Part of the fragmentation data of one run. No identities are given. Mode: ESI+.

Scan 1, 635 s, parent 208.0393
strong (>30%): 127.1116 151.1012 160.9940 166.9354
medium (5-30%): 117.1585 131.1474 133.1548 145.1157 162.0610 163.0449 165.9874 178.9720
weak (<5%): 73.0951 99.0887 99.8934 137.0206 147.1784 149.0747 168.1427

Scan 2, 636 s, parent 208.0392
strong (>30%): 127.1196 160.9546 166.8571
medium (5-30%): 117.1080 131.1362 133.1586 145.1912 151.1054 161.9341 162.9077 166.0300 175.2046
weak (<5%): 107.0723 119.0755 149.0871 150.0737 164.0627 165.2051 171.1558 177.8443 178.8324 180.1372

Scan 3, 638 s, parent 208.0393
strong (>30%): 127.1662 161.0196 166.8954
medium (5-30%): 89.1086 131.1483 132.9996 145.1459 151.0537 163.1652 165.9962 175.0851 180.1029
weak (<5%): 73.0644 132.1414 138.9780 161.9936 165.0916 171.9869 183.9724

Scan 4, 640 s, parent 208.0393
strong (>30%): 127.1297 160.9357 166.8786
medium (5-30%): 116.9790 131.1059 133.1480 145.0112 151.1689 162.1995 166.0413
weak (<5%): 163.0727 164.0863 168.1954 176.1998 178.9582

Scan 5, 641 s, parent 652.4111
strong (>30%): 221.1793 265.1758 309.0515 353.0813 371.2824 397.0303 440.9777 485.0546 547.1399 591.1427
medium (5-30%): 311.2468 327.1667 399.0355 415.1335 459.0132 503.2099 506.7381 529.0523 604.6834 605.5799 606.5228 617.0594

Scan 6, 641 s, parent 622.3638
strong (>30%): 323.0114 587.1179
medium (5-30%): 191.0003 207.1027 221.0035 235.0439 265.0714 279.1307 309.0239 353.0971 366.9835 411.0856 455.0992 462.9697 473.3170 499.0945 503.2195 559.1224 561.2318 574.8118 575.8070 576.6975

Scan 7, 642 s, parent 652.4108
strong (>30%): 221.0194 264.9818 309.0831 353.0869 397.0766 441.1122 484.9905 547.2305 591.2251 617.0722
medium (5-30%): 267.2193 283.1544 311.1697 327.2006 371.0838 415.2338 459.1102 503.1693 529.1534 572.8343 604.7281 606.5464

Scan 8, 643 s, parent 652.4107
strong (>30%): 221.1031 265.0401 309.0114 353.0909 397.2200 441.1910 485.2174 503.1221 529.0098 547.2149 591.2466 617.0745
medium (5-30%): 219.1110 371.1527 415.2740 440.6871 459.2735 504.5626 506.5366 572.9852 605.7670 606.8115

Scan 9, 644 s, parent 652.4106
strong (>30%): 265.0469 309.0187 353.2331 397.1948 485.1413 547.2376 591.1345
medium (5-30%): 219.0017 221.2296 283.1199 327.1892 371.1725 441.1727 503.3114 506.7737 516.6633 529.0052 573.4120 605.4277 606.1316 606.8989 617.1601

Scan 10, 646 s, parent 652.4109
strong (>30%): 221.1778 265.1361 309.1715 371.1979 396.9001 503.1966 505.8548 506.7340 546.7592 547.3978 584.4963 591.2434 605.7109 606.8721 610.2441
medium (5-30%): 327.2820 352.7718 397.4184 441.1101 573.2042 604.8502 616.9214

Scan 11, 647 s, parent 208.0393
strong (>30%): 73.0915 127.0860 131.0179 166.8802
medium (5-30%): 89.0758 117.1181 145.1725 151.0389 161.0079 166.0229 175.0536
weak (<5%): 117.9245 132.1067 149.0777 163.1153 165.1124 178.0807

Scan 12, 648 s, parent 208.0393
strong (>30%): 73.0604 127.0950 131.0389 166.8507
medium (5-30%): 117.0141 133.1229 151.1112 160.9335 166.0085
weak (<5%): 145.1064 162.0473 162.9212 165.0368 174.9736 178.7962

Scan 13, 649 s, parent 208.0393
strong (>30%): 73.0666 127.0892 131.0736 166.8896
medium (5-30%): 89.0987 132.1514 133.1103 151.0393 160.9647 165.1022 166.0587
weak (<5%): 100.1270 114.8726 117.0848 145.0169 161.9428 175.0882

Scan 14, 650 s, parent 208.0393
strong (>30%): 127.1016 131.0314 166.8565
medium (5-30%): 116.9928 133.1631 151.0708 160.9351 166.0847
weak (<5%): 132.1628 145.1555 147.1942 175.1124 179.0977

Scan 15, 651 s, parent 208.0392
strong (>30%): 127.1414 131.0417
medium (5-30%): 116.9819 151.0698 161.0432 166.0403 166.9253
weak (<5%): 89.1254 131.9822 133.0919 162.0873 175.1332

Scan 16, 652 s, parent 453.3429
strong (>30%): 209.1585 210.1398 226.1366 336.2061 417.3282
medium (5-30%): 182.1339 227.1661 228.0910 309.1926 335.2285 337.1720 343.2887 418.2565
weak (<5%): 139.0017 192.1386 211.1114 308.1992 326.3049

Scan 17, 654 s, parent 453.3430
strong (>30%): 209.1534 210.0950 226.1415 336.2079 417.2433
medium (5-30%): 182.1694 227.1532 228.1817 335.2717 337.2119 418.1816
weak (<5%): 192.1500 211.1398 308.2907 309.2029 326.1942 343.3144

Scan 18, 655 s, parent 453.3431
strong (>30%): 209.1534 210.1359 226.1392 336.1705 417.3070
medium (5-30%): 182.1608 227.2189 228.0437 309.2058 335.2928 337.2095 343.3373 418.2958
weak (<5%): 139.0485 192.1553 211.1208 308.3069 326.2730

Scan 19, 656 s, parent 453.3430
strong (>30%): 209.1996 210.1725 226.1600 336.1738 417.3151
medium (5-30%): 182.1392 227.1813 228.0975 335.2245 337.1845 343.2703 418.3090
weak (<5%): 139.0644 211.1688 308.2730 309.2406 326.2797

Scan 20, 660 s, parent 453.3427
strong (>30%): 209.1644 210.1589 226.1901 336.2109 417.2794
medium (5-30%): 182.1351 227.1891 228.0932 335.1957 337.1497 343.2255 418.2609
weak (<5%): 139.0238 192.1678 211.0641 308.3162 309.3147 318.1786 326.2169

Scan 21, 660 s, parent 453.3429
strong (>30%): 209.1532 210.1574 226.1876 336.1804 417.3134
medium (5-30%): 182.1292 227.2117 228.1086 309.2773 326.3314 335.1712 337.1812 343.3360 418.2523
weak (<5%): 211.1114 308.2036

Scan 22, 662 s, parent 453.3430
strong (>30%): 209.1893 210.0913 226.2139 336.1902 417.2652
medium (5-30%): 182.1094 227.1244 228.1597 335.2527 337.2048 343.2307 418.3272
weak (<5%): 139.1382 192.1036 211.1021 308.3035 309.2756 326.2576

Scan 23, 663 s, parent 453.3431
strong (>30%): 209.1183 210.1726 226.1757 336.2209 417.2705
medium (5-30%): 182.1170 227.1941 228.0771 335.2068 337.1650 343.2989 418.1476
weak (<5%): 192.1275 211.1325 308.1957 309.2824 326.2532

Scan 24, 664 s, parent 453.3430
strong (>30%): 209.1932 210.1329 226.2078 336.1818 417.2625
medium (5-30%): 182.1476 227.1690 228.1383 335.2538 337.1835 343.3539 418.3023
weak (<5%): 192.1032 211.1695 308.2574 309.3613 326.2534

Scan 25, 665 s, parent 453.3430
strong (>30%): 209.1258 210.1576 226.1353 336.2079 417.3262
medium (5-30%): 182.1118 227.1815 228.0947 309.1912 335.1320 337.1436 343.3472 418.2453
weak (<5%): 139.1622 211.1887 308.1357 326.3152 344.3626 406.8436 411.8591 416.7824

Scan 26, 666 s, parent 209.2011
strong (>30%): 127.0742
medium (5-30%): 128.1155
weak (<5%): 100.1196 163.0066 167.9385

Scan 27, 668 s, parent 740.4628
strong (>30%): 264.9777 309.0648 353.0609 397.1833 440.8330 441.3454 485.1334 529.0947 547.2392 572.9243 635.2869 679.2980 705.1774
medium (5-30%): 327.1698 355.1671 371.3563 399.0008 415.2277 459.0580 616.9301 661.1852 694.6857

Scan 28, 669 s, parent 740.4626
strong (>30%): 265.0490 309.2296 353.1722 397.2239 441.2335 485.0991 529.2250 573.0974 591.3026 617.3118 635.1848 679.2789
medium (5-30%): 221.0673 311.2057 371.3231 396.6569 415.2523 503.3730 547.3874 661.4386 693.6091 704.8128

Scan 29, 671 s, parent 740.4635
strong (>30%): 265.1200 309.1898 353.2992 355.3746 397.1212 441.2681 485.1072 617.2078 635.1166 679.4235 693.7137 694.7914
medium (5-30%): 221.1131 371.1911 414.8918 503.1398 529.0363 553.5641 591.3995 661.2679 693.0696 705.2302

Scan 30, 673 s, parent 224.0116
strong (>30%): 182.9643
medium (5-30%): 181.9398
weak (<5%): 149.0661 167.1085 177.0348 178.0262 183.9832 200.9827

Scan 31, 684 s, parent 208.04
strong (>30%): 127.1690 161.0013 166.8987
medium (5-30%): 73.0478 133.0642 148.9684 151.0037 166.0635
weak (<5%): 89.1253 145.1602 162.0128 163.0192 165.0654

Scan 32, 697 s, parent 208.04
strong (>30%): 127.1239 160.9793 166.8105
medium (5-30%): 133.0583 145.0052 149.1088 151.1051 166.0536
weak (<5%): 100.1182 162.1019 163.0509 164.2062 164.9512 178.1470

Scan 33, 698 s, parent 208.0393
strong (>30%): 127.1561 161.0099 165.9329 166.8409
medium (5-30%): 131.1284 132.9951 151.0903 163.1189 164.0173
weak (<5%): 149.1148 152.1868 162.0992

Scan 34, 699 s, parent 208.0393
strong (>30%): 127.0984 160.9850 166.0506 166.9394
medium (5-30%): 89.0378 131.0974 133.0814 151.0513
weak (<5%): 145.1429 146.9203 149.0780 162.0777 163.0206 164.0741 167.8744 173.0153 178.8176

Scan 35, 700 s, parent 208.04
strong (>30%): 127.1606 160.9794 166.8643
medium (5-30%): 132.9961 145.0092 147.1301 151.1350 161.9508 165.9101
weak (<5%): 90.9691 134.1688 136.9943 148.1510 163.0629 164.1148 165.1403 171.0945 178.0941 179.0497 179.9828

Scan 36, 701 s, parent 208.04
strong (>30%): 127.1002 160.9967 166.9139
medium (5-30%): 73.0793 89.1128 130.9742 133.1699 145.1373 151.1184 162.0639 162.9115 165.0282 166.0641
weak (<5%): 117.1107 134.1331 135.0720 164.0077 172.0173 178.8634 181.0274

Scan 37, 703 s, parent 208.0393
strong (>30%): 127.1241 161.0113 166.8981
medium (5-30%): 89.0944 133.0273 151.0393 164.0014 166.0260 179.1178
weak (<5%): 72.0999 74.9834 117.1508 131.0843 138.0060 162.0417 163.0802 173.0413 175.0724 177.9869 181.0992

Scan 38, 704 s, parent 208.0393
strong (>30%): 127.1109 160.9954 166.8849
medium (5-30%): 131.0448 133.1740 145.1613 151.1308 162.1363 163.1143 166.0368 168.0590
weak (<5%): 90.0797 100.1009 109.0646 120.9514 123.1264 137.0767 143.9072 146.0531 152.0888 175.1563 181.1355

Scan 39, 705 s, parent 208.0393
strong (>30%): 127.1428 161.0152 166.1548 166.9447
medium (5-30%): 131.1448 133.0689 147.1586 151.1127 162.9911 165.1447
weak (<5%): 105.1097 148.1852 152.0764 164.1482 178.0856 181.0752

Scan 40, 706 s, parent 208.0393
strong (>30%): 127.1264 161.0202 166.0113 166.8704
medium (5-30%): 89.0439 133.1386 147.1696 151.0284 165.1115 179.9126
weak (<5%): 107.0516 119.0618 134.0330 135.1300 139.1641 146.1492 152.1563 162.8803 167.8034 178.9721

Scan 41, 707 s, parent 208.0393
strong (>30%): 127.1091 161.0266 166.8944
medium (5-30%): 89.1253 131.1686 133.0970 135.1151 145.1598 151.1046 165.0864 166.0136 171.1506
weak (<5%): 73.0166 122.9840 134.1035 144.1678 149.1761 151.9973 163.0150 164.0383

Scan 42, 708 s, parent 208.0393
strong (>30%): 127.0816 160.9381 166.8280
medium (5-30%): 89.0760 131.0664 135.0253 149.1798 151.1722 152.1618 161.9971 166.0339
weak (<5%): 94.9522 117.0875 136.1130 147.1883 148.0638 163.1376 165.0503 168.0328 179.1209 179.9368

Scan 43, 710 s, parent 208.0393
strong (>30%): 135.0707 161.0132 165.9615 166.8219
medium (5-30%): 131.1284 133.1157 145.0402 147.1692 149.0558 151.1242 152.1199 161.9232 163.0793 178.0536
weak (<5%): 100.9155 119.0217 126.1628 148.1878 164.0118 174.0537 176.0491 179.1665

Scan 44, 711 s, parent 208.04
strong (>30%): 127.0824 135.0284 161.0452 166.8537
medium (5-30%): 73.0932 131.1417 133.1582 145.0805 151.0266 162.0468 163.0541 165.9563 175.0845
weak (<5%): 107.1332 125.0814 134.0601 136.0758 143.0593 147.1773 156.1706 165.0300 179.1019

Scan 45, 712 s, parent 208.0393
strong (>30%): 127.0773 135.1083 151.0649 161.0248 166.0804 166.8988
medium (5-30%): 89.1203 131.0604 145.1277 163.0136 175.0337 179.1633
weak (<5%): 73.0925 136.1100 149.1563 153.0183 158.1249 162.0918 163.8466 165.1481 177.8424 197.0741

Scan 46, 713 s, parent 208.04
strong (>30%): 151.0074 161.0311 166.8900
medium (5-30%): 89.0285 131.0138 135.0633 145.1243 162.9165 163.9712 165.9714 177.8874
weak (<5%): 117.1422 119.1422 125.0711 136.1508 147.1380 162.1342 175.1655

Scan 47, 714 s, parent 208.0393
strong (>30%): 127.1158 160.9925 166.1049 166.8817
medium (5-30%): 89.0736 100.1004 135.0936 145.1861 146.1485 147.1349 151.0541 163.0512 163.9365 178.1558 179.0919
weak (<5%): 101.1399 125.1400 149.0961 162.1611 165.1600 171.2145 179.9414

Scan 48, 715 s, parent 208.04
strong (>30%): 127.1452 151.1006 160.9893 166.8818
medium (5-30%): 89.1011 131.1098 133.1664 135.0972 144.9953 148.0549 161.9743 165.9120 179.0133
weak (<5%): 134.1803 137.1352 163.0278 164.0489 165.1385 171.9669 175.2267 177.7948 184.9784

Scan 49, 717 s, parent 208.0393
strong (>30%): 127.1047 133.0822 151.0621 160.9712 166.0822 166.9082
medium (5-30%): 163.0945 165.1274
weak (<5%): 72.0379 101.1372 119.1163 137.1168 139.1087 152.1153 162.1073 163.9528 171.1787

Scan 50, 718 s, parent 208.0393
strong (>30%): 127.0858 161.0915 165.9284 166.8505
medium (5-30%): 89.0389 107.0549 133.1230 135.0476 145.1571 148.9061 151.1280 162.1346 165.1093 178.9262
weak (<5%): 143.0965 146.1881 152.1562 163.1871 175.2080

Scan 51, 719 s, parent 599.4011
strong (>30%): 337.1715 563.3482
medium (5-30%): 210.1334 336.1955 338.1912 355.1661 436.2179 453.2575 454.2701 564.2903
weak (<5%): 227.1254 228.1073 245.1376 354.2703 435.3303 471.2238 545.2673

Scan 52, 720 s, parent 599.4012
strong (>30%): 337.1935 563.3362
medium (5-30%): 210.1171 245.1608 336.1224 338.1353 355.1262 436.2616 453.2803 454.2374 564.3441
weak (<5%): 209.1684 227.2325 228.1197 354.2402 356.3381 435.2868 471.2876 545.3267

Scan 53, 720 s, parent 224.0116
strong (>30%): 182.8960
medium (5-30%): 149.0201 152.9972 181.9861
weak (<5%): 133.0768 163.0620 178.1059 184.0392

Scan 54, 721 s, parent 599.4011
strong (>30%): 337.2076 563.3347
medium (5-30%): 210.1130 336.3073 338.1763 355.1801 435.3153 436.3262 453.3180 454.2717 564.3331
weak (<5%): 182.0802 227.2668 228.2322 245.1120 354.2188 471.3599 545.3713 552.7513

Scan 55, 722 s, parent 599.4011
strong (>30%): 337.1785 563.3443
medium (5-30%): 210.1215 245.2236 336.3188 338.2316 355.1298 435.3953 436.4322 453.2595 454.2960 564.3568
weak (<5%): 228.1631 356.1754 471.3130 545.3972 552.7106

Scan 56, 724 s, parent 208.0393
strong (>30%): 89.0702 127.0650 151.1678 161.0135 166.8492
medium (5-30%): 131.0919 133.0340 145.1606 163.0484 166.0159 174.9946
weak (<5%): 120.9061 139.1473 147.1006 152.0708 162.1214 165.1306 167.9472 175.8792 178.9615 180.9707

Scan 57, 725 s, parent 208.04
strong (>30%): 89.0663 151.0373 160.9968 166.8912
medium (5-30%): 133.1289 145.1491 149.1711 161.9491 165.0620 165.9840 167.9500
weak (<5%): 63.9856 73.0869 101.0835 107.1320 133.9950 162.8691 179.1785 180.1977

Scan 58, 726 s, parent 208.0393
strong (>30%): 89.1193 127.1119 133.1596 151.0788 160.9329 165.9614 166.8727
medium (5-30%): 145.0264 147.1606 149.1412 164.9751 179.0284
weak (<5%): 72.0707 73.0801 127.9192 137.0899 146.0788 152.0797 153.0207 163.0257 173.0459 180.2004

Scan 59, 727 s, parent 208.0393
strong (>30%): 89.0597 127.1128 133.0807 151.0456 160.9829 166.0815 166.8690
medium (5-30%): 73.0768 130.9044 139.1723 145.0920 147.1860 162.0493 163.1109 179.0545
weak (<5%): 107.0560 137.0753 143.0297 149.1047 151.9376 163.8148 179.9543

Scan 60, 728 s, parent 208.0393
strong (>30%): 89.0717 127.1297 133.0537 151.0757 161.0974 166.0399 166.9285
medium (5-30%): 73.1009 130.9827 134.1479 145.0502 152.0264 163.0301 163.8752
weak (<5%): 101.1069 147.1115 154.0171 162.0170 165.1664 167.8952 178.9183

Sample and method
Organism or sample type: Thalassiosira pseudonana
MS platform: Thermo Scientific LTQ FT Ultra
Preparation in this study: Extracts reconstituted in 90:10 water:acetonitrile; reverse-phase Synergi Fusion-RP column; LTQ FT Ultra, ESI positive, m/z 100-1000.
This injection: method: reverse phase LC, LTQ FT Ultra, ESI positive; extract: 90:10 water:acetonitrile
Data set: MetaboLights MTBLS144 - GNPS Dissolved organic matter produced by Thalassiosira pseudonana
Tags: Thalassiosira pseudonana
